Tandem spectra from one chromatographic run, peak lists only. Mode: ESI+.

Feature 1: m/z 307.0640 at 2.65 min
130.0299 (4), 145.9706 (2), 147.0421 (15), 147.0505 (10), 160.9508 (7), 174.0559 (100), 175.0567 (2), 175.0666 (3)

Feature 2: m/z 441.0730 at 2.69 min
119.0306 (100), 119.0425 (18), 145.0443 (11), 159.0714 (15), 172.1049 (11), 175.0152 (17), 177.0698 (53), 183.1049 (11), 217.0353 (14), 257.0623 (18), 275.0760 (20), 275.0926 (13), 280.1656 (18), 297.1041 (10)

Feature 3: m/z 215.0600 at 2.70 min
69.0356 (10), 71.0088 (16), 71.0152 (40), 83.0520 (10), 87.0459 (11), 99.0092 (25), 99.0182 (10), 104.0468 (13), 106.0660 (10), 111.0457 (100), 129.0583 (16), 129.0683 (11), 130.0642 (10), 131.0606 (14)

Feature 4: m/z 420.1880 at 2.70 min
127.0469 (25), 140.0243 (23), 178.1195 (25), 213.0472 (19), 226.1405 (32), 226.1531 (47), 228.1661 (31), 240.1584 (32), 241.9809 (22), 244.1530 (100), 245.1597 (19), 341.0896 (23), 402.2043 (20), 420.1877 (25)

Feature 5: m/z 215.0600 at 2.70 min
59.0466 (12), 71.0142 (36), 79.0562 (9), 81.0680 (9), 85.0231 (11), 85.0320 (22), 99.0075 (37), 111.0433 (100), 112.0472 (12), 112.1119 (25), 115.0541 (9), 129.0594 (41), 131.0635 (26), 144.0859 (13)

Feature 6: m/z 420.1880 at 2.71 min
127.0424 (39), 178.1217 (28), 207.1095 (36), 226.1387 (24), 226.1483 (23), 228.1642 (28), 239.0726 (24), 240.1761 (36), 244.1497 (100), 244.1698 (30), 302.9789 (23), 363.1717 (65), 402.2232 (36), 420.1869 (59)

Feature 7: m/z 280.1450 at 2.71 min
72.0412 (14), 72.0474 (17), 73.0461 (12), 119.0507 (13), 130.0955 (25), 134.0980 (25), 150.0703 (11), 150.1003 (19), 198.1107 (11), 198.1292 (17), 201.0427 (23), 201.0501 (51), 202.0520 (100), 203.0523 (14)

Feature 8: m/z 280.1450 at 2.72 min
72.0439 (14), 115.0404 (7), 120.0813 (11), 134.0613 (7), 134.0945 (7), 134.0997 (9), 146.0690 (10), 147.0641 (16), 201.0366 (11), 201.0489 (29), 202.0495 (100), 218.1620 (7), 244.1348 (8), 280.1418 (9)

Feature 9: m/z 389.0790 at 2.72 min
83.0899 (49), 160.9908 (56), 179.0734 (80), 187.0728 (36), 204.9853 (48), 205.0064 (33), 215.0470 (40), 215.0575 (67), 239.0589 (35), 273.0929 (34), 274.1018 (58), 285.0612 (100), 299.1244 (40), 327.0711 (33)

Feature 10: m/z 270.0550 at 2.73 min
88.9982 (15), 110.9737 (32), 111.0526 (20), 115.0095 (44), 116.0119 (100), 116.0216 (16), 126.1013 (12), 145.0114 (38), 154.1227 (14), 154.9659 (72), 187.0399 (16), 213.0017 (14), 213.0114 (58), 252.1638 (18)

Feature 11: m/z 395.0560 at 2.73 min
109.0216 (14), 116.0131 (15), 127.0171 (21), 127.0252 (100), 129.0150 (14), 145.0124 (14), 167.0533 (30), 167.0649 (20), 169.0373 (13), 189.0100 (18), 229.0594 (27), 231.0258 (23), 293.0274 (70), 293.0427 (33)

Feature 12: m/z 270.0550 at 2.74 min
88.9978 (13), 107.0019 (10), 107.0071 (11), 107.0125 (12), 110.9732 (19), 110.9778 (32), 115.0073 (27), 115.0135 (18), 116.0119 (100), 145.0126 (17), 152.0583 (13), 154.9662 (17), 213.0071 (45), 231.0121 (28)

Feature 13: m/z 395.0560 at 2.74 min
109.0125 (20), 109.0210 (22), 127.0250 (100), 128.0253 (11), 145.0259 (19), 167.0570 (26), 169.0327 (18), 185.0664 (10), 187.0352 (11), 229.0496 (12), 229.0598 (23), 231.0268 (19), 293.0270 (51), 293.0414 (24)

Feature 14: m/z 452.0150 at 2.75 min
115.0086 (19), 116.0099 (10), 143.0018 (10), 204.9840 (27), 236.1390 (12), 245.0333 (100), 246.0328 (10), 246.0456 (48), 247.0399 (16), 277.1524 (16), 291.9330 (23), 370.0771 (13), 412.6729 (17), 424.9038 (11)

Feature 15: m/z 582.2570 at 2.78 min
178.1288 (52), 208.1312 (19), 222.1483 (22), 226.1489 (20), 228.1708 (16), 240.1554 (27), 244.1521 (100), 244.1630 (38), 262.1660 (64), 263.1810 (16), 266.9604 (23), 408.1246 (22), 564.2538 (32), 564.2728 (51)

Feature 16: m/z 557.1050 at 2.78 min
205.0027 (15), 205.0124 (13), 208.9738 (18), 210.1535 (17), 213.0527 (21), 255.0919 (22), 289.0588 (16), 307.0152 (100), 308.0475 (22), 481.0782 (59), 499.0724 (30), 499.0898 (31), 525.0941 (12), 557.1039 (36)

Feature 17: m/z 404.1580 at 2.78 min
116.1084 (20), 120.0799 (15), 154.1241 (18), 178.1290 (33), 190.0541 (29), 193.9635 (29), 215.1065 (35), 221.0775 (14), 242.1504 (14), 325.1299 (20), 386.1782 (100), 386.1951 (54), 387.1739 (34), 387.1912 (15)

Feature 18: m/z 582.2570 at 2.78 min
178.1240 (11), 208.1333 (7), 222.1456 (13), 226.1425 (24), 226.1515 (14), 240.1682 (14), 244.1549 (100), 262.1665 (24), 273.1064 (7), 276.1803 (10), 388.1983 (19), 402.2118 (9), 564.2705 (56), 565.2698 (23)

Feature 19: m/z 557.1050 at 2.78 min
157.0432 (13), 307.0175 (90), 307.0326 (29), 308.0440 (14), 347.0476 (20), 347.0585 (15), 391.0961 (19), 411.9236 (19), 440.1306 (13), 481.0749 (44), 499.0776 (100), 499.1574 (13), 522.1480 (12), 539.1035 (22)

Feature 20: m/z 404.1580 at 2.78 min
82.0719 (18), 108.0436 (14), 140.0729 (15), 156.1473 (16), 178.1291 (24), 193.9756 (19), 224.0424 (17), 227.1407 (12), 340.1857 (14), 346.1080 (15), 368.1695 (14), 386.1681 (37), 386.1925 (100), 387.1768 (22)

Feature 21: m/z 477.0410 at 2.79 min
205.1190 (8), 209.0069 (8), 211.0442 (10), 219.0890 (10), 222.1443 (7), 242.0378 (6), 252.9998 (100), 254.0023 (17), 268.0643 (7), 268.9337 (7), 273.0980 (7), 311.0291 (7), 336.0706 (7), 368.1382 (10)

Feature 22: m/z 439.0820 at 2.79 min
85.0342 (6), 99.0338 (16), 123.0701 (8), 125.9990 (6), 153.0412 (18), 171.0498 (60), 172.0510 (11), 175.0838 (20), 197.0348 (8), 215.0409 (42), 216.0409 (9), 256.0782 (7), 273.0827 (100), 274.0871 (16)

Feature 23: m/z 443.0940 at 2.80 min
145.0168 (10), 147.0918 (9), 171.0369 (11), 187.1494 (12), 189.0396 (11), 189.0525 (16), 215.0931 (9), 233.0693 (39), 233.0819 (16), 273.0962 (12), 277.0951 (100), 278.0951 (27), 278.1192 (9), 426.2195 (9)

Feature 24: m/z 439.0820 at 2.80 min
124.0580 (7), 153.0390 (27), 157.0681 (9), 157.0810 (10), 158.0773 (6), 171.0466 (35), 171.0565 (67), 172.0547 (20), 197.0352 (6), 215.0416 (46), 229.0964 (10), 273.0840 (100), 274.0735 (8), 274.0884 (9)

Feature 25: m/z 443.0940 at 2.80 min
102.0578 (8), 189.0405 (22), 189.0508 (12), 193.9588 (12), 193.9725 (10), 233.0688 (57), 233.0812 (21), 273.1010 (31), 277.0960 (100), 277.1186 (11), 278.1038 (8), 321.1124 (13), 345.0657 (8), 426.1610 (8)

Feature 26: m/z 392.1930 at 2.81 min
99.0127 (26), 112.1159 (24), 120.0762 (28), 127.0725 (25), 128.0720 (22), 147.0473 (23), 151.1152 (27), 165.0148 (88), 209.0081 (35), 209.0958 (23), 210.1495 (23), 228.1600 (100), 347.1668 (29), 392.1948 (24)

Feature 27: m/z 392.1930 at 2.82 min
165.0121 (73), 165.0200 (50), 167.0384 (31), 182.9764 (33), 204.9863 (40), 208.9939 (29), 209.0093 (29), 228.1594 (97), 234.1489 (31), 235.0748 (34), 244.1583 (31), 294.1813 (30), 306.1855 (33), 392.1974 (100)

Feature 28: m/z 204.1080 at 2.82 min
77.0387 (14), 80.0505 (13), 80.0548 (8), 91.0566 (17), 105.0682 (8), 111.9954 (9), 117.0624 (7), 122.0604 (100), 131.0816 (24), 148.0762 (10), 160.0350 (18), 160.0456 (8), 176.1081 (9), 187.1380 (8)

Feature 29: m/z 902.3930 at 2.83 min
179.8020 (6), 222.1392 (5), 226.1433 (5), 255.0233 (5), 266.0641 (6), 276.1989 (11), 430.1485 (11), 441.1566 (7), 487.5930 (5), 652.0441 (5), 673.4334 (5), 884.3727 (14), 884.4069 (5), 902.4053 (100)

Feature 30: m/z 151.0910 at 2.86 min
59.0767 (9), 69.0456 (100), 77.0393 (14), 83.0844 (7), 93.0555 (38), 98.9638 (11), 105.0356 (13), 105.0449 (7), 107.0790 (7), 109.0082 (8), 109.0677 (13), 124.0715 (11), 126.0510 (16), 135.0462 (8)

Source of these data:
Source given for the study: cover crops
Study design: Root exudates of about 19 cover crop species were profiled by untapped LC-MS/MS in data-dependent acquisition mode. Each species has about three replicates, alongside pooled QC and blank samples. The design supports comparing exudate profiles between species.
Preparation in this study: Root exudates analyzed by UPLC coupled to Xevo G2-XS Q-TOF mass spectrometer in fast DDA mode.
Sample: material: root exudate
Study: CoverCrop RootExudates LCMS/MS DDA
Keywords: cover crops
Accession: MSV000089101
